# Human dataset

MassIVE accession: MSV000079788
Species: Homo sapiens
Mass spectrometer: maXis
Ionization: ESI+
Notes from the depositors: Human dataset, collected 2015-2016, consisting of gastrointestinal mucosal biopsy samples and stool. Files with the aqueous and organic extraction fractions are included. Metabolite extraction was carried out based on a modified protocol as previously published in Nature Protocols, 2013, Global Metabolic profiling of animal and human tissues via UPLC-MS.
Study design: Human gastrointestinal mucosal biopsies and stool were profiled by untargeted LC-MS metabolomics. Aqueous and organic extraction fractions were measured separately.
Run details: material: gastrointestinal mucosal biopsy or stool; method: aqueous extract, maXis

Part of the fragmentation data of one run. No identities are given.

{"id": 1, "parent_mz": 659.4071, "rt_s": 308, "mz_values": [602.045,595.352,463.266,419.241,347.178,331.181,309.198,287.154,243.163,243.140,226.128,222.151,221.147,210.123,199.127,188.109,179.101,178.118,177.119,175.103,166.096,157.089,155.106,146.098,144.082,134.091,133.091,131.075,129.106,124.085,113.065,102.070,89.066], "intensity_values": [0.073,0.051,0.051,0.075,0.052,0.065,0.077,0.083,0.069,0.072,0.053,0.121,0.169,0.109,0.108,0.107,0.059,0.086,0.711,0.058,0.338,0.056,0.178,0.110,0.391,0.050,1.000,0.120,0.116,0.102,0.083,0.076,0.051]}

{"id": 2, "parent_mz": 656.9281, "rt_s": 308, "mz_values": [655.381,479.254,453.483,437.250,435.221,375.205,331.179,309.205,287.153,265.173,243.156,241.095,221.146,210.127,201.131,199.131,199.100,188.111,178.123,177.119,175.101,166.095,159.105,156.104,155.104,146.099,144.083,133.090,131.075,129.108,124.087,110.076,102.070], "intensity_values": [0.042,0.056,0.041,0.063,0.077,0.063,0.046,0.067,0.055,0.059,0.077,0.061,0.206,0.070,0.051,0.066,0.041,0.137,0.051,0.495,0.069,0.171,0.059,0.050,0.233,0.111,0.342,1.000,0.096,0.058,0.107,0.045,0.219]}

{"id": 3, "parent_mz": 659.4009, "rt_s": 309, "mz_values": [639.368,524.277,523.262,445.255,441.287,392.208,331.178,309.198,287.144,283.185,265.168,243.132,229.102,221.145,210.120,201.124,199.132,188.104,186.125,185.094,178.122,177.118,175.101,168.119,166.096,166.050,157.090,155.104,144.081,134.095,133.090,131.074,124.082,120.083,117.092,102.069], "intensity_values": [0.077,0.090,0.063,0.068,0.073,0.065,0.069,0.127,0.065,0.077,0.115,0.066,0.070,0.215,0.196,0.158,0.097,0.098,0.085,0.110,0.126,0.596,0.066,0.065,0.124,0.074,0.085,0.145,0.418,0.108,1.000,0.070,0.087,0.069,0.102,0.120]}

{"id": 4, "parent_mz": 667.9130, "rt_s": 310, "mz_values": [639.369,622.050,558.017,375.214,318.147,254.158,232.138,228.140,221.147,219.132,201.133,199.129,188.109,185.100,178.121,177.117,175.102,168.109,166.096,155.102,144.081,134.094,133.090,133.064,129.108,124.084,122.066,115.080,111.079,102.070], "intensity_values": [0.050,0.221,0.054,0.051,0.052,0.069,0.063,0.064,0.183,0.066,0.052,0.082,0.121,0.058,0.084,0.629,0.121,0.063,0.246,0.280,0.306,0.066,1.000,0.054,0.052,0.175,0.064,0.050,0.062,0.210]}

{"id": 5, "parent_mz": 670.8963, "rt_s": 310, "mz_values": [670.893,668.393,667.890,667.393,622.045,412.231,260.111,223.161,221.147,199.134,190.124,185.101,178.118,177.118,175.103,168.113,166.095,159.106,156.081,155.102,146.098,144.083,136.067,134.092,133.090,129.104,124.083,120.078,117.093,115.081,113.061,111.075,110.075,102.070], "intensity_values": [0.878,0.041,0.061,0.059,0.033,0.031,0.033,0.034,0.057,0.058,0.050,0.041,0.126,0.502,0.105,0.101,0.120,0.072,0.036,0.109,0.153,0.073,0.057,0.082,1.000,0.052,0.216,0.050,0.065,0.034,0.035,0.053,0.049,0.368]}

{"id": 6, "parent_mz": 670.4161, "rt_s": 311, "mz_values": [668.376,667.878,667.376,622.043,353.221,298.148,265.172,245.079,239.156,223.151,222.148,221.144,209.113,199.128,197.140,188.105,178.118,177.116,176.098,175.097,168.109,160.113,159.108,155.101,146.098,144.079,135.091,134.093,133.089,131.074,129.105,124.083,120.086,111.075,102.069,89.061], "intensity_values": [0.044,0.126,0.043,0.062,0.039,0.043,0.047,0.043,0.039,0.051,0.041,0.148,0.044,0.083,0.043,0.051,0.041,0.634,0.046,0.062,0.047,0.055,0.065,0.263,0.244,0.124,0.044,0.111,1.000,0.078,0.048,0.331,0.060,0.068,0.385,0.086]}

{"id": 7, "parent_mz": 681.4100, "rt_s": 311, "mz_values": [567.315,480.270,437.246,375.205,309.200,305.155,287.156,283.176,265.169,227.113,222.149,221.144,219.128,201.109,199.130,199.102,188.107,178.119,177.116,175.101,167.094,166.094,155.105,147.095,146.096,144.080,135.103,134.092,133.088,131.068,129.105,124.083,117.092,113.061,102.069,89.064], "intensity_values": [0.066,0.097,0.065,0.076,0.112,0.064,0.132,0.064,0.063,0.098,0.071,0.293,0.080,0.072,0.074,0.065,0.153,0.117,0.871,0.165,0.070,0.362,0.241,0.066,0.145,0.643,0.088,0.113,1.000,0.064,0.122,0.104,0.074,0.075,0.122,0.085]}

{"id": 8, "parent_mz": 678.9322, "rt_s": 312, "mz_values": [677.381,622.030,595.345,544.839,481.277,419.232,325.220,265.169,243.161,233.072,232.129,229.104,221.141,215.111,205.143,188.105,185.094,179.100,178.120,177.116,175.099,168.108,166.096,155.102,144.080,135.098,134.092,133.088,131.075,129.104,124.083,117.093,110.070,102.070], "intensity_values": [0.060,0.107,0.067,0.062,0.059,0.076,0.063,0.149,0.073,0.064,0.075,0.060,0.257,0.057,0.062,0.131,0.065,0.075,0.060,0.857,0.071,0.097,0.276,0.270,0.602,0.067,0.063,1.000,0.125,0.151,0.106,0.069,0.079,0.083]}

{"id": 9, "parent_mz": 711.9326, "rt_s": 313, "mz_values": [655.361,276.160,260.109,254.149,245.076,232.135,221.143,219.123,210.120,205.100,201.126,199.129,188.106,178.121,177.116,175.099,166.094,155.102,146.095,144.080,136.079,133.088,131.073,129.104,124.084,122.066,117.092,110.073,102.068], "intensity_values": [0.071,0.082,0.099,0.074,0.064,0.152,0.315,0.067,0.117,0.063,0.064,0.063,0.318,0.136,0.689,0.072,0.434,0.086,0.074,0.564,0.100,1.000,0.066,0.167,0.074,0.075,0.088,0.100,0.097]}

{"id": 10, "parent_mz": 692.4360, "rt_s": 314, "mz_values": [689.399,622.053,556.379,369.223,265.167,251.161,243.131,238.120,227.110,221.144,217.143,213.127,199.127,197.132,190.126,188.108,178.122,177.118,175.103,173.138,155.106,146.099,144.082,136.080,134.095,133.090,131.077,129.106,124.084,120.085,117.094,115.077,110.075,104.056,102.070,91.058], "intensity_values": [0.176,0.072,0.103,0.070,0.092,0.075,0.099,0.078,0.112,0.134,0.110,0.096,0.169,0.072,0.087,0.115,0.195,0.680,0.166,0.084,0.299,0.241,0.158,0.325,0.096,1.000,0.082,0.260,0.387,0.134,0.069,0.072,0.088,0.069,0.440,0.073]}

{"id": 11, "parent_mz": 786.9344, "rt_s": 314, "mz_values": [740.414,641.272,618.841,618.335,612.316,541.280,325.196,297.201,283.149,270.153,258.117,245.140,244.137,243.144,230.120,228.140,227.110,226.126,223.114,218.146,217.144,215.146,212.110,200.146,199.114,193.103,177.108,172.120,169.102,166.092,155.087,141.107,136.080,129.106,120.084,101.074], "intensity_values": [0.086,0.108,0.092,0.130,0.096,0.091,0.152,0.196,0.081,0.106,0.088,0.144,0.117,0.091,0.150,0.092,0.158,0.190,0.188,0.133,1.000,0.162,0.245,0.103,0.119,0.110,0.091,0.497,0.125,0.323,0.095,0.082,0.567,0.721,0.279,0.081]}

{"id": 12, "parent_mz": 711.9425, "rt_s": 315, "mz_values": [661.927,661.422,520.274,510.840,400.270,373.199,370.256,260.116,243.143,243.087,240.137,221.144,215.145,214.163,203.073,201.127,200.144,197.135,188.111,187.149,186.126,177.117,175.102,166.094,157.103,155.103,149.078,146.099,144.082,136.079,133.090,129.106,110.074,104.056,102.073,102.060], "intensity_values": [0.159,0.206,0.150,0.151,0.122,0.187,0.124,0.677,0.172,0.124,0.165,0.151,0.253,0.146,0.135,0.155,0.129,0.246,0.178,0.283,0.187,0.508,0.125,0.218,0.129,0.142,0.170,0.198,0.369,0.375,0.739,1.000,0.217,0.334,0.172,0.141]}

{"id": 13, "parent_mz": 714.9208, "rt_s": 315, "mz_values": [714.922,558.344,401.180,373.195,304.125,300.126,286.113,261.170,260.114,243.087,240.140,217.090,215.145,212.147,209.097,203.075,201.129,200.144,187.150,186.130,185.098,181.101,177.118,168.112,166.096,149.079,146.096,144.084,136.080,133.090,130.111,129.106,120.085,110.075,104.056,102.071], "intensity_values": [1.000,0.110,0.116,0.156,0.170,0.181,0.106,0.118,0.496,0.123,0.118,0.223,0.146,0.105,0.127,0.112,0.129,0.124,0.289,0.328,0.123,0.130,0.297,0.107,0.133,0.305,0.123,0.132,0.355,0.727,0.127,0.816,0.185,0.200,0.227,0.133]}

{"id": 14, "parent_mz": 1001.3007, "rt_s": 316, "mz_values": [979.578,979.213,740.428,618.846,618.347,612.328,541.288,505.294,468.270,329.198,325.203,324.173,297.206,270.159,245.145,244.142,230.125,227.115,226.131,223.120,219.146,218.151,217.148,215.149,212.114,200.151,172.124,169.106,166.095,159.085,155.090,141.110,136.083,129.109,120.087,104.058], "intensity_values": [0.051,0.059,0.105,0.058,0.071,0.086,0.059,0.049,0.049,0.051,0.103,0.052,0.121,0.057,0.249,0.076,0.103,0.126,0.076,0.085,0.060,0.121,1.000,0.063,0.146,0.064,0.348,0.095,0.070,0.053,0.062,0.051,0.166,0.469,0.058,0.060]}

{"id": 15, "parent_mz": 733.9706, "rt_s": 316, "mz_values": [641.285,618.343,505.292,329.197,325.203,297.206,292.176,270.156,245.144,244.141,243.147,230.125,227.114,226.131,223.119,221.151,218.149,217.148,215.150,212.114,199.118,193.107,188.114,186.132,177.118,173.126,172.123,169.106,166.096,155.090,144.084,136.082,133.093,129.109,120.088,101.076], "intensity_values": [0.141,0.166,0.114,0.123,0.221,0.210,0.124,0.118,0.158,0.149,0.163,0.238,0.211,0.192,0.199,0.111,0.125,1.000,0.244,0.311,0.130,0.110,0.130,0.133,0.234,0.104,0.539,0.128,0.490,0.238,0.181,0.720,0.328,0.845,0.502,0.130]}

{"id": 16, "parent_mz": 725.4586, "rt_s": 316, "mz_values": [657.363,655.373,618.445,481.287,479.266,265.177,264.166,245.089,235.127,232.138,221.150,210.130,199.134,199.105,188.112,187.101,178.124,177.122,175.105,168.113,166.100,155.106,146.101,144.084,136.084,134.096,133.093,131.076,130.071,129.108,124.088,122.070,120.088,117.096,110.075,102.072], "intensity_values": [0.057,0.087,0.060,0.083,0.068,0.137,0.056,0.055,0.058,0.083,0.283,0.064,0.079,0.060,0.141,0.056,0.060,0.719,0.103,0.055,0.254,0.168,0.082,0.424,0.055,0.113,1.000,0.132,0.076,0.214,0.155,0.068,0.113,0.085,0.128,0.184]}

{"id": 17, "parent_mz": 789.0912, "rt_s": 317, "mz_values": [740.421,641.282,618.343,612.324,329.198,325.201,297.206,292.142,283.154,270.157,258.119,245.144,244.141,243.148,230.124,228.145,227.113,226.130,223.118,218.150,217.148,215.150,212.113,200.149,199.117,193.106,177.110,172.123,169.105,166.094,155.089,141.109,136.082,129.109,120.087,104.058], "intensity_values": [0.088,0.116,0.131,0.091,0.085,0.161,0.163,0.094,0.097,0.104,0.085,0.192,0.146,0.093,0.199,0.110,0.214,0.191,0.220,0.124,1.000,0.162,0.319,0.134,0.118,0.087,0.111,0.532,0.123,0.347,0.135,0.091,0.667,0.916,0.322,0.106]}

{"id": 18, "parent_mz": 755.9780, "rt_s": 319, "mz_values": [655.376,551.320,265.177,258.123,254.158,245.148,243.141,232.138,231.134,230.162,230.123,226.131,221.148,217.141,210.123,199.133,199.077,188.110,177.120,175.107,172.119,168.114,166.096,155.104,144.083,136.082,133.091,131.075,129.106,120.086,104.057], "intensity_values": [0.098,0.107,0.101,0.100,0.114,0.085,0.108,0.170,0.095,0.101,0.088,0.110,0.325,0.089,0.109,0.094,0.093,0.259,0.751,0.100,0.129,0.090,0.717,0.182,0.627,0.197,1.000,0.124,0.266,0.136,0.090]}

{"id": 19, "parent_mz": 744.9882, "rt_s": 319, "mz_values": [486.263,418.234,339.183,329.204,265.178,260.120,254.156,226.128,221.147,219.132,217.143,212.111,210.125,202.094,188.112,178.124,177.119,175.104,172.119,169.145,169.104,168.116,166.095,155.102,144.084,136.082,134.095,133.092,131.071,129.108,120.085,119.052,110.073,104.057,102.071,101.073], "intensity_values": [0.083,0.069,0.072,0.071,0.117,0.082,0.085,0.102,0.231,0.075,0.095,0.099,0.147,0.068,0.184,0.080,0.471,0.092,0.079,0.088,0.094,0.105,0.253,0.096,0.301,0.395,0.107,1.000,0.082,0.156,0.226,0.111,0.086,0.077,0.092,0.069]}

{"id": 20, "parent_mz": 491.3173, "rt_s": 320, "mz_values": [437.256,413.824,385.144,381.163,354.358,283.137,277.108,253.049,252.099,240.124,233.081,221.145,219.126,218.101,207.062,188.113,178.126,177.119,174.080,168.110,162.019,160.054,158.947,155.108,152.066,146.101,145.086,144.084,137.074,134.092,133.091,131.075,124.085,111.077,102.072,89.066], "intensity_values": [0.077,0.075,0.072,0.069,0.077,0.074,0.072,0.073,0.073,0.097,0.078,0.083,0.107,0.136,0.069,0.077,0.103,0.367,0.145,0.193,0.075,0.109,0.071,0.107,0.106,0.075,0.074,0.074,0.078,0.073,1.000,0.114,0.463,0.189,0.485,0.070]}

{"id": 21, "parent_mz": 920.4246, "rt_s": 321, "mz_values": [740.414,641.272,618.835,618.338,612.317,541.280,468.261,354.161,343.209,340.200,329.193,325.198,297.202,270.154,245.139,244.137,243.143,230.121,227.111,226.127,223.115,218.147,217.144,215.147,212.110,200.146,199.114,186.131,172.121,169.103,166.092,155.087,141.107,136.080,129.107,104.057], "intensity_values": [0.072,0.071,0.074,0.074,0.079,0.082,0.076,0.063,0.063,0.062,0.070,0.130,0.133,0.094,0.225,0.096,0.060,0.113,0.137,0.124,0.105,0.100,1.000,0.067,0.162,0.102,0.075,0.070,0.432,0.117,0.125,0.087,0.095,0.367,0.653,0.092]}

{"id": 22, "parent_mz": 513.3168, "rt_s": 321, "mz_values": [511.289,481.272,463.263,437.254,419.244,393.219,391.204,376.205,375.206,373.204,349.190,309.198,305.170,303.151,221.146,199.100,188.107,178.121,177.118,168.114,166.095,155.105,152.064,146.101,144.081,134.092,133.091,131.077,124.085,111.075,102.071], "intensity_values": [0.090,0.053,0.044,0.061,0.041,0.102,0.047,0.040,0.039,0.041,0.090,0.042,0.093,0.047,0.084,0.093,0.044,0.066,0.506,0.065,0.108,0.091,0.045,0.074,0.250,0.083,1.000,0.068,0.207,0.053,0.367]}

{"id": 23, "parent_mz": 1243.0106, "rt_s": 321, "mz_values": [538.182,537.186,536.183,486.253,485.250,467.238,467.141,466.147,465.144,450.220,431.154,409.127,408.120,374.213,374.131,363.127,357.189,339.177,335.131,329.161,306.114,305.109,292.088,258.099,256.138,238.127,237.135,235.065,230.122,185.098,174.063,167.087,136.080,129.106,110.075,104.056], "intensity_values": [0.099,0.141,0.496,0.074,0.285,0.124,0.187,0.232,1.000,0.072,0.301,0.067,0.288,0.086,0.064,0.104,0.209,0.154,0.062,0.083,0.084,0.347,0.315,0.067,0.180,0.142,0.096,0.092,0.116,0.082,0.065,0.079,0.096,0.172,0.061,0.215]}

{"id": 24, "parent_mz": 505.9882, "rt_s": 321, "mz_values": [335.175,310.192,274.087,265.186,232.138,207.029,189.049,178.122,177.118,175.103,174.078,173.080,160.103,160.052,159.106,157.069,155.105,152.063,149.096,146.098,146.075,144.083,139.057,133.092,131.076,124.084,123.056,117.097,115.079,114.068,111.077,102.070,65.004], "intensity_values": [0.050,0.072,0.049,0.071,0.054,0.050,0.081,0.065,0.493,0.105,0.102,0.054,0.050,0.069,0.067,0.059,0.198,0.109,0.050,0.177,0.049,0.087,0.053,1.000,0.067,0.254,0.052,0.071,0.067,0.077,0.188,0.520,0.052]}

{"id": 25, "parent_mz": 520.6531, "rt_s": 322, "mz_values": [417.197,349.189,277.100,240.123,233.073,227.101,221.140,196.090,190.122,188.107,179.007,178.117,177.115,175.095,174.077,168.112,166.092,155.102,152.060,146.097,144.079,134.091,133.088,131.067,124.082,117.090,115.075,111.076,102.069], "intensity_values": [0.041,0.052,0.052,0.046,0.078,0.044,0.111,0.047,0.041,0.049,0.042,0.109,0.546,0.067,0.062,0.063,0.043,0.196,0.063,0.214,0.073,0.128,1.000,0.073,0.452,0.068,0.049,0.089,0.606]}

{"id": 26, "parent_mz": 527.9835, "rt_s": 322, "mz_values": [526.291,525.964,525.303,481.265,437.241,419.230,393.216,349.193,331.172,305.159,277.098,239.151,221.144,210.124,199.129,199.098,188.105,178.120,177.115,175.100,166.094,155.102,152.059,146.097,144.079,134.092,133.088,124.083,111.075,102.069], "intensity_values": [0.157,0.088,0.103,0.139,0.128,0.067,0.131,0.076,0.056,0.068,0.049,0.052,0.200,0.058,0.065,0.057,0.106,0.098,0.674,0.064,0.208,0.119,0.059,0.286,0.284,0.087,1.000,0.286,0.079,0.467]}

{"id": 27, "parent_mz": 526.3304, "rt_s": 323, "mz_values": [481.266,438.249,437.243,393.216,375.199,350.195,349.190,305.166,303.144,221.142,199.130,190.122,188.107,177.115,168.111,166.093,155.103,147.044,146.097,144.079,133.088,131.072,124.082,117.093,102.069], "intensity_values": [0.082,0.051,0.130,0.157,0.063,0.054,0.077,0.060,0.086,0.261,0.058,0.059,0.096,0.671,0.114,0.170,0.149,0.055,0.252,0.308,1.000,0.110,0.256,0.085,0.370]}

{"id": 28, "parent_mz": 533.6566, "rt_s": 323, "mz_values": [525.293,393.216,375.207,349.197,232.133,221.144,218.102,210.120,199.099,196.088,188.105,177.114,175.102,174.075,166.093,161.063,155.101,146.096,144.080,134.093,133.088,124.084,111.076,102.068], "intensity_values": [0.108,0.096,0.132,0.099,0.143,0.214,0.114,0.113,0.103,0.188,0.377,0.818,0.112,0.193,0.381,0.111,0.139,0.127,0.643,0.212,1.000,0.234,0.122,0.262]}

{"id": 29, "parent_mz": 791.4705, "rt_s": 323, "mz_values": [740.402,340.197,325.192,297.196,292.133,283.145,270.148,245.137,244.136,230.116,227.106,226.121,223.112,218.142,217.140,215.143,212.106,210.122,200.142,199.110,193.099,186.126,177.113,173.121,172.119,169.101,166.089,155.104,144.078,141.107,136.078,133.088,129.104,120.083,110.072,101.073], "intensity_values": [0.153,0.136,0.205,0.197,0.130,0.161,0.150,0.198,0.138,0.243,0.252,0.219,0.226,0.191,1.000,0.210,0.385,0.137,0.223,0.160,0.180,0.177,0.493,0.126,0.586,0.220,0.491,0.132,0.251,0.179,0.736,0.505,0.904,0.401,0.150,0.193]}

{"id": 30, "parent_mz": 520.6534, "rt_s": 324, "mz_values": [482.290,391.197,348.179,303.136,298.765,233.074,232.135,221.142,210.113,178.114,177.115,175.099,174.077,166.095,161.067,160.046,155.103,152.060,146.096,144.079,134.092,133.088,131.068,124.084,117.093,111.075,102.069], "intensity_values": [0.044,0.041,0.044,0.043,0.043,0.139,0.053,0.087,0.059,0.048,0.379,0.059,0.066,0.088,0.062,0.064,0.078,0.092,0.215,0.183,0.126,1.000,0.098,0.213,0.055,0.093,0.406]}

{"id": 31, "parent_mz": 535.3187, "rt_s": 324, "mz_values": [507.281,447.743,393.211,305.172,232.135,222.147,221.141,210.120,199.124,188.105,178.116,177.115,175.099,174.074,166.091,159.103,155.102,152.065,146.096,145.082,144.078,139.051,135.097,134.093,133.088,131.072,130.049,124.082,117.095,111.074,103.071,102.069,89.060], "intensity_values": [0.036,0.046,0.052,0.045,0.060,0.045,0.075,0.041,0.036,0.070,0.052,0.529,0.058,0.054,0.090,0.061,0.129,0.036,0.193,0.035,0.142,0.044,0.044,0.046,1.000,0.071,0.041,0.376,0.060,0.037,0.035,0.520,0.034]}

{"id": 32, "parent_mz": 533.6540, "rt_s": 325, "mz_values": [525.284,481.262,375.208,284.141,283.178,239.159,221.142,199.133,188.106,178.118,177.115,175.100,174.077,166.092,159.103,155.100,152.061,147.041,146.095,144.078,139.059,134.092,133.088,131.070,124.083,117.092,115.075,113.061,111.074,102.070], "intensity_values": [0.033,0.043,0.033,0.036,0.033,0.032,0.085,0.046,0.099,0.087,0.438,0.095,0.033,0.051,0.050,0.122,0.056,0.032,0.218,0.122,0.030,0.064,1.000,0.078,0.205,0.046,0.034,0.050,0.093,0.551]}

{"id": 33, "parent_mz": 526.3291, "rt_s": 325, "mz_values": [481.269,463.259,437.238,419.229,357.682,287.148,277.101,240.113,239.152,233.071,226.128,207.059,196.091,178.117,177.113,168.108,166.093,157.089,155.098,152.061,146.092,144.078,133.088,124.083,120.084,117.092,102.069], "intensity_values": [0.160,0.076,0.091,0.064,0.067,0.126,0.100,0.099,0.068,0.078,0.102,0.081,0.182,0.166,0.396,0.138,0.145,0.087,0.072,0.088,0.161,0.237,1.000,0.123,0.086,0.071,0.354]}

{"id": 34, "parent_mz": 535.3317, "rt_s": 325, "mz_values": [525.297,482.271,437.240,435.229,394.209,287.164,249.126,243.127,240.120,221.141,203.129,199.116,196.090,195.129,179.122,178.118,177.115,175.098,174.076,168.109,166.091,159.106,155.101,152.062,147.038,146.096,144.079,135.104,134.091,133.088,131.073,124.083,115.076,113.064,111.075,102.070], "intensity_values": [0.043,0.032,0.055,0.042,0.033,0.034,0.031,0.036,0.044,0.070,0.034,0.039,0.048,0.033,0.043,0.064,0.471,0.033,0.040,0.064,0.144,0.049,0.124,0.069,0.044,0.214,0.091,0.034,0.057,1.000,0.055,0.410,0.058,0.052,0.075,0.463]}

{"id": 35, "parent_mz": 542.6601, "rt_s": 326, "mz_values": [540.972,540.631,525.296,481.273,437.249,393.217,349.194,305.164,287.154,283.177,277.100,265.163,221.143,210.117,188.105,178.118,177.115,168.112,166.093,160.049,155.101,149.089,146.097,144.080,134.090,133.088,131.070,124.082,113.058,111.074,111.044,102.071], "intensity_values": [0.158,0.145,0.149,0.063,0.147,0.099,0.073,0.080,0.096,0.074,0.070,0.062,0.219,0.073,0.085,0.066,0.683,0.120,0.296,0.053,0.156,0.063,0.198,0.334,0.095,1.000,0.073,0.419,0.054,0.087,0.053,0.359]}

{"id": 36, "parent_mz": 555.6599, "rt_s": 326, "mz_values": [525.299,481.266,437.242,393.216,349.186,305.164,221.143,210.117,199.127,196.088,190.122,188.106,177.116,175.098,168.109,166.094,156.104,155.101,146.096,144.080,134.092,133.088,131.071,124.083,117.094,102.069], "intensity_values": [0.056,0.081,0.144,0.083,0.069,0.059,0.152,0.084,0.056,0.073,0.064,0.138,0.610,0.065,0.103,0.231,0.057,0.159,0.229,0.349,0.080,1.000,0.110,0.279,0.064,0.266]}

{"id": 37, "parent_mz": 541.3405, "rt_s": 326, "mz_values": [526.322,525.296,481.263,437.241,393.215,349.187,306.162,287.148,262.129,240.117,221.142,210.117,207.061,199.127,188.108,178.121,177.115,175.098,168.109,166.095,160.042,155.101,152.063,146.096,144.081,134.092,133.089,124.083,122.067,117.094,102.070], "intensity_values": [0.094,0.083,0.161,0.091,0.155,0.078,0.090,0.092,0.101,0.087,0.245,0.072,0.072,0.069,0.116,0.069,0.718,0.104,0.164,0.337,0.072,0.108,0.090,0.223,0.276,0.090,1.000,0.266,0.089,0.079,0.374]}

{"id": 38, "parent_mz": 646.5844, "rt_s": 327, "mz_values": [622.304,594.310,523.230,447.271,446.269,436.237,408.245,395.177,382.213,379.191,366.196,365.200,349.213,338.206,337.203,337.170,282.148,269.128,266.130,258.111,248.165,248.119,230.156,209.108,201.089,199.110,181.106,173.095,171.117,147.115,136.078,130.089,129.105,120.083,110.074,102.056], "intensity_values": [0.338,0.162,0.088,0.090,0.477,0.135,0.120,0.096,0.155,0.145,0.087,0.260,0.168,0.098,0.273,0.129,0.134,0.130,0.276,0.096,0.514,0.211,0.163,0.279,0.182,0.119,0.172,0.115,0.118,0.200,1.000,0.155,0.260,0.463,0.461,0.133]}

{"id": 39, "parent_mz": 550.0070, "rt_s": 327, "mz_values": [481.265,314.667,309.192,292.077,251.086,243.124,239.156,221.142,207.056,196.085,188.106,182.065,178.120,177.115,176.103,175.099,174.074,168.110,166.094,159.103,155.101,152.061,146.095,144.078,142.096,139.055,134.091,133.088,131.070,124.082,102.069,89.059], "intensity_values": [0.047,0.031,0.033,0.030,0.046,0.034,0.032,0.087,0.031,0.039,0.052,0.033,0.090,0.449,0.030,0.054,0.033,0.106,0.096,0.036,0.186,0.070,0.153,0.143,0.044,0.056,0.061,1.000,0.030,0.273,0.437,0.049]}

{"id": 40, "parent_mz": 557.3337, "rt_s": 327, "mz_values": [555.642,555.308,525.294,481.264,437.241,393.216,349.185,327.198,305.167,221.142,190.123,188.104,178.119,177.114,175.097,168.107,166.092,155.102,146.096,144.079,134.094,133.088,131.070,124.084,117.094,102.069], "intensity_values": [0.124,0.153,0.065,0.094,0.098,0.140,0.073,0.058,0.059,0.245,0.101,0.107,0.077,0.631,0.157,0.082,0.246,0.152,0.304,0.370,0.101,1.000,0.080,0.385,0.088,0.338]}
